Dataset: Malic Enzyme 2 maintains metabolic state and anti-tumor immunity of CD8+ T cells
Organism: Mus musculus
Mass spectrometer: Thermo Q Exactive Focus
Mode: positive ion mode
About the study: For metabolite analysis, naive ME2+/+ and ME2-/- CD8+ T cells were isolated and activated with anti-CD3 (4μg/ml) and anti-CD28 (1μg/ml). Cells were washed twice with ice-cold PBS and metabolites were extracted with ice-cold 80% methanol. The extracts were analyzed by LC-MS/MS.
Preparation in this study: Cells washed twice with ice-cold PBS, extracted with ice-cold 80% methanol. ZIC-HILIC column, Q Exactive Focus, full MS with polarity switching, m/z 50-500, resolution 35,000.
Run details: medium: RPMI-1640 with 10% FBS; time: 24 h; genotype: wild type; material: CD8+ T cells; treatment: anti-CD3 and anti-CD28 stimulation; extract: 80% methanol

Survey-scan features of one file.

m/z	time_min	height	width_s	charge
480.842	14.59	9.4e6	6	-
644.765	14.59	8.9e6	7	-
244.896	14.59	8.4e6	7	-
742.742	14.59	8.3e6	5	1
360.884	14.59	7.6e6	7	-
764.724	14.59	5.8e6	6	-
786.706	14.59	4.6e6	6	-
862.701	14.59	4.0e6	6	-
458.860	14.59	4.0e6	7	-
720.760	14.59	3.4e6	7	-
884.682	14.59	3.3e6	7	-
266.878	14.59	2.7e6	10	-
906.665	14.59	2.5e6	5	-
284.889	14.61	6.9e7	9	-
404.847	14.61	3.8e7	8	-
426.829	14.61	2.6e7	8	-
524.806	14.61	1.7e7	8	-
546.788	14.61	1.2e7	7	-
666.747	14.61	5.7e6	6	-
124.937	14.61	4.0e6	16	-
688.729	14.61	3.2e6	7	-
808.688	14.61	3.0e6	6	-
104.992	14.63	1.7e8	4	-
306.871	14.63	4.0e7	9	-
366.892	14.63	1.8e7	8	-
448.811	14.63	1.6e7	7	-
328.853	14.63	9.7e6	9	-
568.770	14.63	8.1e6	8	-
470.793	14.63	6.0e6	8	-
508.832	14.63	5.5e6	7	-
590.752	14.63	4.7e6	7	-
288.860	14.63	3.9e6	9	-
552.796	14.63	2.9e6	8	-
710.711	14.63	2.7e6	6	-
532.794	14.63	2.6e6	7	-
412.835	14.63	2.5e6	8	-
164.930	14.65	1.9e8	14	-
388.874	14.65	3.2e7	9	1
410.855	14.65	9.8e6	10	-
530.814	14.65	5.9e6	9	-
612.818	14.65	4.7e6	8	3
635.141	14.65	3.3e6	7	-
679.105	14.65	2.6e6	6	-
246.933	14.67	7.1e7	14	-
268.915	14.67	6.7e7	15	-
470.877	14.67	1.6e7	9	-
552.880	14.67	1.0e7	9	-
226.904	14.67	7.6e6	15	-
492.859	14.67	7.6e6	9	-
308.907	14.67	7.5e6	13	-
574.862	14.67	5.2e6	9	-
694.821	14.67	3.1e6	7	-
351.921	14.67	3.1e6	21	-
336.902	14.67	3.0e6	14	-
350.918	14.69	6.8e7	18	-
328.936	14.69	3.9e7	17	1
410.939	14.69	1.3e7	21	-
390.910	14.69	7.1e6	16	-
634.883	14.69	6.4e6	12	-
516.903	14.69	5.6e6	13	-
716.886	14.69	4.6e6	13	-
434.900	14.69	4.2e6	16	-
374.879	14.69	3.5e6	8	-
656.865	14.69	2.9e6	12	-
204.922	14.69	2.9e6	13	-
444.901	14.69	2.6e6	14	-
104.992	14.71	2.9e8	5	-
268.988	14.71	3.3e6	6	-
680.909	14.71	3.1e6	16	-
431.916	14.73	3.7e6	7	-
349.913	14.73	3.7e6	7	-
526.905	14.73	2.6e6	7	-
104.992	14.75	3.4e8	3	-
207.972	14.75	2.7e7	8	-
185.990	14.75	1.8e7	7	-
289.975	14.75	1.5e7	7	-
371.978	14.75	1.2e7	8	-
164.008	14.75	1.0e7	7	-
305.949	14.75	5.8e6	8	-
327.931	14.75	5.5e6	8	-
269.007	14.75	4.2e6	10	-
329.968	14.75	3.8e6	7	-
142.026	14.75	3.6e6	7	-
538.885	14.75	3.6e6	13	-
620.889	14.75	3.5e6	16	-
456.882	14.75	3.3e6	15	-
513.919	14.75	3.2e6	7	-
598.906	14.75	2.8e6	16	-
702.892	14.75	2.8e6	21	-
731.912	14.75	2.6e6	11	-
556.915	14.75	2.6e6	6	-
781.993	14.75	2.4e6	7	-
432.921	14.76	2.3e7	20	-
453.981	14.76	8.8e6	7	-
535.984	14.76	6.3e6	8	-
617.987	14.76	4.9e6	7	-
90.977	14.76	4.9e6	29	-
472.913	14.76	4.8e6	18	-
699.990	14.76	3.7e6	7	-
411.971	14.76	3.2e6	8	-
595.922	14.76	2.8e6	5	-
596.927	14.78	2.4e7	24	1
492.942	14.78	2.3e7	23	1
514.924	14.78	2.1e7	24	-
678.930	14.78	2.1e7	26	1
574.945	14.78	1.6e7	23	-
760.934	14.78	1.0e7	26	-
554.917	14.78	4.8e6	21	1
456.924	14.78	3.2e6	17	-
762.913	14.78	2.7e6	18	-
636.920	14.80	5.4e6	19	-
473.923	14.80	3.4e6	19	-
104.992	14.82	3.2e8	5	-
661.932	14.82	5.2e6	23	-
620.930	14.82	4.8e6	25	-
924.939	14.82	3.0e6	19	-
567.948	14.84	1.1e7	29	-
702.934	14.84	5.3e6	22	-
825.938	14.84	3.4e6	23	-
568.450	14.84	2.9e6	22	-
784.895	14.84	2.9e6	15	-
650.452	14.84	2.9e6	19	-
638.918	14.84	2.8e6	16	-
278.944	14.84	2.7e6	33	-
548.960	14.84	2.4e6	9	-
485.945	14.86	1.0e7	19	-
268.990	14.86	6.5e6	5	-
656.948	14.86	5.7e6	21	-
731.954	14.88	7.9e6	18	-
842.937	14.88	5.8e6	23	-
344.984	14.88	5.4e6	39	-
579.929	14.88	4.3e6	19	-
784.937	14.88	3.4e6	26	-
426.987	14.88	3.3e6	23	-
814.459	14.88	3.1e6	14	-
269.011	14.88	2.7e6	7	-
526.946	14.90	1.1e7	27	-
770.963	14.90	4.0e6	39	-
590.994	14.90	3.6e6	35	-
497.925	14.90	3.4e6	21	-
907.940	14.90	2.5e6	16	-
555.967	14.92	1.7e7	25	-
336.986	14.92	9.4e6	45	-
606.956	14.92	5.3e6	42	-
895.960	14.92	4.7e6	23	-
524.953	14.92	4.4e6	45	-
691.454	14.92	3.3e6	21	-
866.940	14.92	3.0e6	24	-
391.961	14.92	2.7e6	13	-
104.992	14.94	4.0e8	7	-
254.983	14.94	3.7e7	47	-
608.949	14.94	1.2e7	22	-
649.951	14.94	1.1e7	25	-
772.956	14.94	8.7e6	17	-
597.470	14.94	6.7e6	15	-
269.007	14.94	5.4e6	9	-
432.963	14.94	5.4e6	25	-
508.991	14.94	4.1e6	37	-
403.941	14.94	3.3e6	16	-
732.455	14.94	3.2e6	21	-
442.950	14.94	3.1e6	26	-
609.451	14.94	2.9e6	25	-
596.969	14.95	1.6e7	25	-
473.964	14.95	1.0e7	26	-
268.988	14.95	6.5e6	5	-
743.935	14.95	5.6e6	13	-
854.959	14.95	4.9e6	23	-
390.994	14.95	4.5e6	42	-
538.927	14.95	3.7e6	22	-
919.962	14.95	2.7e6	6	-
855.460	14.95	2.5e6	6	-
104.992	14.97	4.2e8	5	-
637.970	14.97	1.2e7	22	-
690.953	14.97	8.4e6	21	-
228.037	14.97	4.6e6	10	-
515.467	14.97	4.3e6	24	-
548.959	14.97	2.5e6	5	-
515.029	14.97	2.5e6	9	-
678.974	14.99	1.2e7	25	-
813.958	14.99	6.5e6	25	-
444.943	14.99	6.2e6	23	-
683.987	14.99	4.4e6	31	-
556.049	14.99	4.2e6	9	-
720.474	14.99	3.6e6	24	-
184.073	14.99	3.2e6	9	-
186.990	14.99	3.1e6	25	-
432.985	14.99	3.1e6	10	-
760.973	15.01	8.3e6	34	1
268.989	15.01	7.3e6	11	-
842.976	15.01	7.1e6	19	-
310.040	15.01	6.9e6	11	-
206.055	15.01	6.0e6	9	-
474.046	15.01	4.9e6	11	-
679.473	15.01	3.9e6	21	-
638.472	15.01	3.9e6	25	-
761.475	15.01	3.8e6	30	-
977.963	15.01	2.8e6	15	-
514.967	15.03	1.6e7	26	-
936.960	15.03	3.7e6	34	-
269.012	15.03	3.6e6	5	-
392.043	15.03	3.4e6	14	-
617.532	15.03	3.1e6	6	-
843.477	15.03	3.0e6	18	-
104.992	15.05	4.0e8	6	-
418.989	15.05	2.1e7	41	-
801.974	15.05	7.4e6	33	-
556.469	15.05	4.8e6	19	-
597.512	15.05	3.3e6	16	-
667.488	15.05	2.8e6	26	-
883.978	15.07	5.3e6	31	-
353.005	15.07	4.5e6	41	-
978.506	15.07	4.0e6	26	-
708.490	15.07	2.9e6	11	-
937.462	15.07	2.8e6	7	-
500.992	15.09	2.5e7	40	-
911.007	15.09	4.9e6	33	-
732.999	15.09	4.7e6	24	-
583.998	15.09	3.1e6	33	-
785.981	15.11	1.1e7	32	-
856.003	15.11	3.7e6	23	-
806.991	15.11	3.4e6	27	-
830.992	15.11	3.4e6	11	-
690.994	15.13	3.8e7	29	-
773.499	15.13	1.2e7	26	-
543.982	15.13	9.4e6	30	-
843.521	15.13	7.0e6	25	-
707.988	15.13	7.0e6	23	-
845.025	15.13	6.8e6	29	1
269.007	15.13	6.8e6	7	-
754.009	15.13	5.4e6	24	-
724.988	15.13	4.8e6	26	-
540.973	15.13	2.7e6	37	-
104.992	15.15	3.8e8	5	-
680.017	15.15	3.6e7	31	-
731.996	15.15	2.6e7	29	-
664.998	15.15	1.5e7	37	-
884.021	15.15	1.4e7	23	-
926.026	15.15	1.1e7	29	-
720.517	15.15	1.0e7	24	-
814.500	15.15	8.4e6	23	-
719.973	15.15	7.8e6	23	-
978.005	15.15	7.7e6	25	-
580.472	15.15	7.2e6	33	-
650.996	15.15	5.3e6	24	-
688.959	15.15	4.1e6	40	-
949.486	15.15	4.0e6	18	-
585.485	15.15	3.3e6	25	-
993.010	15.15	3.1e6	27	-
515.008	15.16	5.2e8	34	1
433.004	15.16	5.0e8	37	-
186.995	15.16	4.3e8	38	-
597.011	15.16	3.0e8	34	1
679.014	15.16	2.1e8	31	-
761.017	15.16	1.4e8	31	1
843.020	15.16	1.1e8	30	-
925.023	15.16	4.4e7	27	-
568.491	15.16	1.9e7	31	-
813.999	15.16	1.8e7	26	-
638.012	15.16	1.7e7	27	2
825.979	15.16	1.3e7	29	-
650.494	15.16	1.3e7	31	-
732.498	15.16	1.2e7	26	1
802.520	15.16	8.8e6	26	2
172.980	15.16	8.1e6	48	-
679.515	15.16	7.7e6	26	-
884.522	15.16	6.4e6	22	-
642.985	15.16	6.4e6	29	-
691.997	15.16	5.1e6	19	-
93.669	15.16	4.9e6	30	-
498.469	15.16	4.5e6	31	-
774.000	15.16	4.3e6	26	-
795.010	15.16	4.1e6	23	2
836.012	15.16	3.9e6	23	-
965.979	15.16	3.8e6	24	-
736.967	15.16	3.6e6	19	-
631.004	15.16	3.6e6	15	-
990.487	15.16	3.5e6	15	-
897.005	15.16	3.3e6	17	-
927.028	15.16	3.2e6	13	-
802.475	15.16	3.2e6	23	-
269.060	15.16	2.9e6	9	-
622.977	15.16	2.8e6	35	-
777.970	15.16	2.7e6	17	-
104.992	15.18	4.5e8	9	-
743.976	15.18	1.4e7	29	-
896.002	15.18	1.2e7	23	-
584.983	15.18	1.1e7	30	-
747.001	15.18	1.0e7	33	-
486.488	15.18	8.2e6	18	-
519.980	15.18	6.4e6	31	-
595.975	15.18	5.0e6	17	-
672.006	15.18	3.4e6	17	-
502.980	15.18	3.1e6	24	-
666.002	15.18	2.7e6	34	-
929.996	15.18	2.5e6	16	-
937.505	15.20	6.0e6	27	-
966.526	15.20	4.4e6	25	-
918.015	15.20	2.6e6	13	-
639.014	15.20	2.5e6	23	-
953.997	15.20	2.5e6	10	-
867.984	15.22	6.6e6	26	-
789.991	15.22	4.3e6	25	-
90.977	15.22	4.3e6	19	-
501.995	15.22	4.3e6	40	-
815.002	15.22	2.9e6	18	-
825.939	15.22	2.8e6	3	-
859.973	15.22	2.7e6	6	-
786.983	15.22	2.6e6	33	-
784.978	15.24	5.2e7	33	-
582.995	15.24	1.8e7	39	-
497.967	15.24	1.7e7	37	-
527.490	15.24	1.5e7	32	-
703.978	15.24	1.3e7	34	-
855.502	15.24	6.5e6	29	1
444.985	15.24	6.4e6	34	-
601.983	15.24	6.0e6	31	-
919.962	15.24	4.6e6	14	-
871.994	15.24	4.0e6	15	-
744.979	15.24	3.2e6	4	-
636.976	15.24	3.1e6	21	-
838.461	15.24	2.9e6	5	-
662.976	15.24	2.6e6	15	-
948.984	15.26	1.5e7	26	-
989.985	15.26	4.8e6	24	-
878.961	15.26	4.7e6	13	-
908.484	15.26	4.6e6	29	-
415.964	15.26	3.0e6	18	-
938.006	15.26	2.8e6	13	-
104.992	15.28	4.0e8	3	-
703.477	15.28	6.4e6	31	-
949.987	15.28	3.7e6	29	-
721.018	15.28	3.4e6	17	-
419.992	15.28	2.9e6	34	-
485.986	15.30	2.8e7	33	-
105.996	15.30	9.5e6	47	-
457.969	15.30	7.3e6	40	-
621.473	15.30	7.3e6	18	-
144.985	15.30	7.1e6	46	-
568.992	15.30	6.3e6	25	-
714.956	15.30	5.8e6	26	-
539.470	15.30	5.8e6	30	-
744.478	15.30	5.7e6	22	-
765.989	15.30	4.0e6	24	-
515.029	15.30	3.3e6	31	-
877.013	15.30	2.6e6	19	-
268.998	15.32	1.1e9	42	-
186.995	15.32	4.1e8	8	1
351.001	15.32	2.6e8	41	-
567.990	15.32	6.2e7	31	-
434.008	15.32	5.4e7	38	1
608.991	15.32	4.7e7	30	-
844.023	15.32	2.6e7	26	-
772.997	15.32	2.1e7	29	-
609.493	15.32	1.5e7	30	-
517.012	15.32	1.5e7	34	-
75.446	15.32	9.9e6	31	-
761.518	15.32	8.7e6	24	-
966.024	15.32	8.3e6	22	1
560.982	15.32	7.4e6	31	-
896.503	15.32	7.0e6	24	-
666.987	15.32	6.5e6	25	-
925.524	15.32	6.0e6	23	-
662.475	15.32	5.7e6	31	-
867.482	15.32	5.1e6	30	-
826.481	15.32	5.1e6	26	-
704.980	15.32	3.3e6	32	-
847.992	15.32	3.2e6	23	-
888.994	15.32	2.7e6	27	-
884.478	15.32	2.5e6	13	-
104.992	15.33	4.2e8	5	-
702.975	15.33	7.6e7	34	-
526.988	15.33	6.0e7	31	1
649.993	15.33	4.1e7	29	-
866.981	15.33	2.9e7	31	-
720.015	15.33	2.0e7	26	-
802.018	15.33	1.8e7	25	-
855.000	15.33	1.4e7	26	-
271.002	15.33	1.3e7	41	-
937.003	15.33	1.1e7	26	-
599.016	15.33	1.0e7	32	-
681.019	15.33	9.1e6	30	-
907.982	15.33	9.0e6	25	-
763.022	15.33	7.6e6	30	-
84.557	15.33	7.0e6	31	-
609.994	15.33	6.2e6	22	-
748.990	15.33	5.7e6	3	-
785.480	15.33	5.7e6	27	-
556.009	15.33	4.8e6	23	-
515.033	15.33	3.9e6	22	-
713.008	15.33	3.7e6	25	-
78.108	15.33	3.4e6	34	-
433.022	15.33	3.0e6	6	-
695.967	15.33	2.5e6	24	-
620.972	15.35	8.4e7	37	-
270.002	15.35	6.9e7	43	-
352.005	15.35	2.5e7	41	-
661.973	15.35	1.7e7	33	-
691.496	15.35	1.5e7	27	-
539.972	15.35	1.1e7	38	-
829.004	15.35	9.2e6	32	-
